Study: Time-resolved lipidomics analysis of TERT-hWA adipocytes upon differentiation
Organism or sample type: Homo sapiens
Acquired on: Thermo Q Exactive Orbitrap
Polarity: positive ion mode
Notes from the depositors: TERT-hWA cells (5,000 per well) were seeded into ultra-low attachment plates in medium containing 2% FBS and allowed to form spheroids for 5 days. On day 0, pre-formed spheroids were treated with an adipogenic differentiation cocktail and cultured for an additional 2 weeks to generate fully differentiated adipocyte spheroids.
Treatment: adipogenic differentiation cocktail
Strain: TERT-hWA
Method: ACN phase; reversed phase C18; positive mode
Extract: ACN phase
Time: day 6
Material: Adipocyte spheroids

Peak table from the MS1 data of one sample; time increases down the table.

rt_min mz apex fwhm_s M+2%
31.71 348.9904 2.5e5 833 -
31.71 546.8319 1.8e5 231 -
31.71 369.8881 1.6e5 918 -
31.84 341.1574 1.6e5 788 -
31.84 483.4093 1.6e5 1041 -
31.89 425.2152 2.1e5 1143 -
32.02 340.9291 5.0e5 438 -
32.02 468.3902 3.5e5 1108 -
32.02 309.2040 2.5e5 847 -
32.02 600.4687 1.7e5 1031 -
32.07 281.1735 1.7e5 1092 -
32.07 285.1312 1.6e5 706 -
32.15 269.2478 1.8e5 823 -
32.20 614.4845 2.3e5 988 -
32.20 269.1363 2.3e5 836 -
32.24 313.1622 1.8e5 889 -
32.29 414.2702 1.2e6 1237 -
32.29 336.1289 2.7e5 1044 -
32.38 301.1413 2.4e6 1060 -
32.38 350.9874 2.3e5 836 -
32.42 383.2045 7.0e5 1248 -
32.42 311.1469 2.0e5 958 -
32.46 335.1256 1.2e6 1154 -
32.46 284.9104 3.2e5 1277 -
32.46 354.8946 2.9e5 247 -
32.46 311.9293 2.1e5 884 -
32.46 437.8756 2.0e5 865 -
32.51 272.9416 3.9e5 422 -
32.55 447.9045 3.4e5 197 -
32.55 326.3784 3.1e5 847 -
32.60 420.8854 1.0e6 221 -
32.60 352.8977 9.0e5 289 -
32.60 488.8730 8.3e5 183 -
32.60 273.1675 7.3e5 313 -
32.60 556.8605 7.0e5 109 -
32.60 624.8479 5.9e5 85 -
32.60 299.1105 5.1e5 1017 -
32.60 692.8350 4.9e5 19 -
32.60 255.0590 4.2e5 1170 -
32.60 760.8227 4.2e5 16 -
32.60 408.9167 4.0e5 319 -
32.60 476.9043 3.8e5 229 -
32.60 379.9169 3.4e5 239 -
32.60 765.8372 3.3e5 11 -
32.60 828.8101 3.2e5 13 -
32.60 544.8918 3.1e5 152 -
32.60 799.8308 3.1e5 8 -
32.60 731.8430 3.0e5 8 -
32.60 896.7966 3.0e5 13 -
32.60 422.8821 3.0e5 242 -
32.60 515.8922 2.9e5 154 -
32.60 697.8496 2.6e5 13 -
32.60 490.8698 2.5e5 152 -
32.60 867.8179 2.5e5 11 -
32.60 901.8111 2.4e5 11 -
32.60 583.8796 2.2e5 98 -
32.60 612.8792 2.2e5 101 -
32.60 558.8574 2.1e5 146 -
32.60 269.2095 2.1e5 1012 -
32.60 663.8555 2.1e5 8 -
32.60 651.8673 1.9e5 24 -
32.60 964.7843 1.9e5 13 -
32.60 680.8665 1.9e5 19 -
32.60 626.8448 1.9e5 32 -
32.60 629.8631 1.7e5 13 -
32.60 313.2356 1.7e5 406 -
32.60 457.2776 1.7e5 19 -
32.60 694.8323 1.7e5 24 -
32.60 261.1101 1.6e5 1137 -
32.64 362.9263 1.8e7 11 2
32.64 430.9140 1.8e7 11 3
32.64 498.9014 1.3e7 11 3
32.64 294.9390 9.4e6 11 -
32.64 566.8889 9.1e6 11 3
32.64 634.8762 7.6e6 11 3
32.64 702.8636 6.5e6 11 3
32.64 770.8510 5.1e6 11 4
32.64 838.8383 4.0e6 11 3
32.64 906.8258 2.9e6 11 -
32.64 974.8134 2.0e6 11 6
32.64 736.8573 1.7e6 11 -
32.64 1042.8011 1.6e6 11 -
32.64 804.8446 1.4e6 8 -
32.64 668.8701 1.3e6 11 -
32.64 872.8321 1.2e6 11 -
32.64 1110.7887 9.7e5 11 -
32.64 940.8197 7.6e5 8 -
32.64 1178.7761 7.3e5 11 -
32.64 1008.8076 6.0e5 8 -
32.64 600.8827 5.1e5 11 -
32.64 1076.7946 4.5e5 8 -
32.64 805.3463 3.9e5 8 -
32.64 839.3401 3.8e5 8 -
32.64 703.3651 3.5e5 8 -
32.64 1144.7829 3.5e5 8 -
32.64 975.3145 3.5e5 8 -
32.64 351.0995 3.4e5 24 -
32.64 771.3526 3.4e5 8 -
32.64 737.3592 3.3e5 8 -
32.64 907.3275 3.1e5 8 -
